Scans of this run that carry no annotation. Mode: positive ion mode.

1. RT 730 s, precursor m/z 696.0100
| m/z | rel. int. |
|---|---|
| 173.153 | 100 |
| 231.198 | 24 |
| 115.110 | 22 |
| 117.090 | 21 |
| 429.283 | 20 |
| 185.133 | 13 |
| 503.358 | 12 |
| 371.237 | 10 |
| 214.153 | 9 |
| 289.233 | 9 |
| 369.260 | 9 |
| 233.174 | 8 |
| 175.133 | 8 |
| 387.277 | 8 |
| 430.287 | 7 |
| 313.192 | 7 |
| 485.342 | 7 |
| 427.306 | 7 |
| 679.469 | 7 |
| 659.476 | 6 |
| 505.335 | 6 |
| 311.221 | 6 |
| 174.158 | 6 |
| 232.200 | 6 |
| 561.397 | 5 |
| 272.192 | 5 |

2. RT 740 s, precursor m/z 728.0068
| m/z | rel. int. |
|---|---|
| 728.009 | 100 |
| 173.152 | 12 |
| 185.134 | 6 |
| 117.088 | 5 |

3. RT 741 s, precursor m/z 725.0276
| m/z | rel. int. |
|---|---|
| 173.153 | 100 |
| 185.132 | 51 |
| 115.107 | 43 |
| 231.190 | 40 |
| 117.090 | 36 |
| 175.133 | 31 |
| 369.256 | 28 |
| 503.337 | 28 |
| 174.155 | 23 |
| 233.173 | 23 |
| 232.197 | 21 |

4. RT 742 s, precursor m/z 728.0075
| m/z | rel. int. |
|---|---|
| 728.008 | 100 |
| 173.151 | 6 |
| 115.110 | 5 |
| 429.286 | 3 |
| 214.154 | 3 |
| 231.193 | 2 |
| 445.320 | 2 |
| 233.182 | 2 |
| 371.241 | 2 |
| 430.287 | 2 |
| 185.136 | 2 |

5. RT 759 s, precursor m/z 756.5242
| m/z | rel. int. |
|---|---|
| 756.524 | 100 |
| 173.152 | 23 |
| 231.193 | 8 |
| 659.472 | 6 |
| 185.133 | 6 |
| 115.109 | 5 |
| 174.156 | 4 |
| 371.234 | 4 |
| 487.318 | 4 |
| 214.155 | 4 |
| 429.283 | 4 |

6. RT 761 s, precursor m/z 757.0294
| m/z | rel. int. |
|---|---|
| 757.029 | 100 |
| 173.153 | 15 |
| 243.173 | 5 |

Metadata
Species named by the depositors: Homo sapiens
MS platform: maXis
This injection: material: child mattress dust; health: asthma
Title: Mattress Dust
